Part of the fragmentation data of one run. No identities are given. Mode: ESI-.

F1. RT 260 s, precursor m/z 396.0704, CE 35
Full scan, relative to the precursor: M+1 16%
mz 79.9556 abund 29
mz 106.9792 abund 27
mz 152.0009 abund 999

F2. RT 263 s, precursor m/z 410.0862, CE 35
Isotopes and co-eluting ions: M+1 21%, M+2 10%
mz 79.9556 abund 45
mz 106.9789 abund 22
mz 166.0165 abund 999

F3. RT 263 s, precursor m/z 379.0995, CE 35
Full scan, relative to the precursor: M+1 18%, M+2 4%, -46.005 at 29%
mz 89.0229 abund 44
mz 92.0239 abund 56
mz 135.0297 abund 999

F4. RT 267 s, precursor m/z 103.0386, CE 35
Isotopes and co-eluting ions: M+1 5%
mz 57.0332 abund 63
mz 59.0124 abund 119
mz 59.0237 abund 123
mz 60.0076 abund 46
mz 73.0280 abund 999
mz 103.0386 abund 220

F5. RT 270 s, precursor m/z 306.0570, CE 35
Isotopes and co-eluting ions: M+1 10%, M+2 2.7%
mz 61.9869 abund 999

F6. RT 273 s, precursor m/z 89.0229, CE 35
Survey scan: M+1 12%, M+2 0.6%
mz 71.0123 abund 29
mz 87.0072 abund 24
mz 89.0229 abund 999

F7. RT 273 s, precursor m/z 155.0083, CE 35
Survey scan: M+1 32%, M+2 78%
mz 111.0186 abund 999
mz 112.0219 abund 167

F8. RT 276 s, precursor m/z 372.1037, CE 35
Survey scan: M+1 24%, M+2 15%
mz 128.0338 abund 999

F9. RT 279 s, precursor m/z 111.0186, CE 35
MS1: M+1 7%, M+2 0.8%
mz 61.0172 abund 9
mz 67.0286 abund 14
mz 83.0122 abund 43
mz 111.0186 abund 999

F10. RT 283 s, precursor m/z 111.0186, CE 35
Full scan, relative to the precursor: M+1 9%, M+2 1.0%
mz 54.9708 abund 97
mz 57.0329 abund 96
mz 68.9943 abund 999
mz 69.0332 abund 100
mz 85.0285 abund 136

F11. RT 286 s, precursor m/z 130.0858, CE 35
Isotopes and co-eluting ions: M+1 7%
mz 130.0413 abund 24
mz 130.0648 abund 6
mz 130.0858 abund 999
mz 130.1227 abund 14

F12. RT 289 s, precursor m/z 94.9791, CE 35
mz 76.9685 abund 999
mz 94.9791 abund 491

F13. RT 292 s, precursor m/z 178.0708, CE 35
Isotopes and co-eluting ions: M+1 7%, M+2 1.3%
mz 60.9917 abund 999
mz 116.0701 abund 69

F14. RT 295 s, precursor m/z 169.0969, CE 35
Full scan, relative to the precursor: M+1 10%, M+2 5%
mz 68.0128 abund 27
mz 71.0124 abund 43
mz 81.9518 abund 33
mz 94.9790 abund 58
mz 125.0952 abund 66
mz 127.0492 abund 31
mz 130.0858 abund 45
mz 142.1221 abund 44
mz 169.0967 abund 999

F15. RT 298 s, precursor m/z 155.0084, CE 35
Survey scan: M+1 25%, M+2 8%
mz 109.0393 abund 36
mz 111.0186 abund 999
mz 112.0219 abund 134

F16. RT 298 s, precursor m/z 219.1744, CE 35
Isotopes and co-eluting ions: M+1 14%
mz 131.0449 abund 10
mz 219.1745 abund 999

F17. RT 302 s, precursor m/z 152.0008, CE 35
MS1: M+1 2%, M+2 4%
mz 79.9559 abund 178
mz 80.9635 abund 60
mz 87.8822 abund 18
mz 88.0388 abund 26
mz 105.9702 abund 18
mz 106.9793 abund 176
mz 123.8437 abund 16
mz 152.0009 abund 999

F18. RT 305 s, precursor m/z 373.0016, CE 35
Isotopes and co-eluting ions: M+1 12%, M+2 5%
mz 62.9627 abund 194
mz 80.9731 abund 46
mz 129.0178 abund 37
mz 198.9554 abund 52
mz 199.0364 abund 999

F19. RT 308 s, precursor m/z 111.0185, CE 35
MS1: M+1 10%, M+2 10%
mz 57.0012 abund 58
mz 61.9182 abund 63
mz 71.0123 abund 62
mz 83.0124 abund 999
mz 108.0425 abund 63
mz 111.0186 abund 724

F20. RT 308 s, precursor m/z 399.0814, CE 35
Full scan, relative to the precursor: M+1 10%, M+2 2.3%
mz 62.9626 abund 151
mz 80.9731 abund 27
mz 199.0364 abund 999

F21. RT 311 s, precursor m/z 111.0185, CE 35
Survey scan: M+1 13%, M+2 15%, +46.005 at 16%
mz 50.8605 abund 76
mz 52.8325 abund 65
mz 53.2601 abund 71
mz 60.4006 abund 85
mz 66.5270 abund 96
mz 68.9942 abund 999

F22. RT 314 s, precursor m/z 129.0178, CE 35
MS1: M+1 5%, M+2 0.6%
mz 55.0174 abund 29
mz 57.0332 abund 350
mz 58.9924 abund 398
mz 67.0175 abund 999
mz 68.0209 abund 24
mz 68.9943 abund 337
mz 71.0123 abund 40
mz 83.0123 abund 40
mz 85.0280 abund 175
mz 99.0067 abund 27
mz 129.0179 abund 83

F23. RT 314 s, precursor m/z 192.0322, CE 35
mz 57.0332 abund 465
mz 59.0123 abund 401
mz 71.0122 abund 634
mz 85.0278 abund 599
mz 87.0324 abund 236
mz 101.0228 abund 194
mz 113.0143 abund 794
mz 129.0180 abund 375
mz 131.0224 abund 999

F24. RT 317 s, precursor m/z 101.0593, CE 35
mz 57.0331 abund 256
mz 59.0125 abund 311
mz 59.0237 abund 999
mz 59.0487 abund 57
mz 60.0077 abund 284
mz 73.0280 abund 92

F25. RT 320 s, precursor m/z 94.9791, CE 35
mz 76.9685 abund 999
mz 94.9791 abund 492

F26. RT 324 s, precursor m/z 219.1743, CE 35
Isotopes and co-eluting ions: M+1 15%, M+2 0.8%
mz 144.0440 abund 8
mz 219.1745 abund 999

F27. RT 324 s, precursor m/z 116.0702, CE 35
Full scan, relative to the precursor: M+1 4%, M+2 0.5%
mz 58.0046 abund 8
mz 59.0124 abund 60
mz 60.9917 abund 39
mz 71.0123 abund 21
mz 72.0440 abund 5
mz 72.9683 abund 13
mz 72.9916 abund 12
mz 73.0280 abund 25
mz 98.0232 abund 6
mz 116.0702 abund 999

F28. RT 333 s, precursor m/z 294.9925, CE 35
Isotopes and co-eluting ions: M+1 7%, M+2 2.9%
mz 55.9368 abund 25
mz 76.9685 abund 32
mz 83.0122 abund 204
mz 85.0279 abund 44
mz 110.8915 abund 30
mz 111.0073 abund 914
mz 120.9756 abund 551
mz 129.0177 abund 236
mz 129.0260 abund 35
mz 138.9861 abund 912
mz 144.9951 abund 148
mz 155.0143 abund 999
mz 170.9917 abund 52
mz 188.9853 abund 407
mz 189.0014 abund 72
mz 222.1557 abund 33
mz 232.9919 abund 454

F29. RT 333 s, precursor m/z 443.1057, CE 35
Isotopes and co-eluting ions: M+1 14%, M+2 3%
mz 62.9627 abund 163
mz 80.9732 abund 44
mz 199.0365 abund 999

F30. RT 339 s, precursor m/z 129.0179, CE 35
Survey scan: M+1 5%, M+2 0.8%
mz 55.0177 abund 26
mz 57.0332 abund 463
mz 58.9925 abund 270
mz 67.0175 abund 999
mz 68.0212 abund 25
mz 68.9944 abund 252
mz 71.0126 abund 43
mz 83.0126 abund 71
mz 85.0280 abund 184
mz 87.0286 abund 28
mz 129.0183 abund 116

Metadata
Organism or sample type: Mus musculus
Instrument: Thermo Q Exactive Orbitrap
Preparation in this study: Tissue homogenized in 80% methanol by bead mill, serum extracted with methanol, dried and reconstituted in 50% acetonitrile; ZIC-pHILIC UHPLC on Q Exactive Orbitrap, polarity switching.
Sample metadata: material: fetal brain; genotype: Akita diabetic dam; treatment: 13C-glucose infusion of dam for 3 hours; time: embryonic day 18; health: diabetic pregnancy (hyperglycemic)
Project: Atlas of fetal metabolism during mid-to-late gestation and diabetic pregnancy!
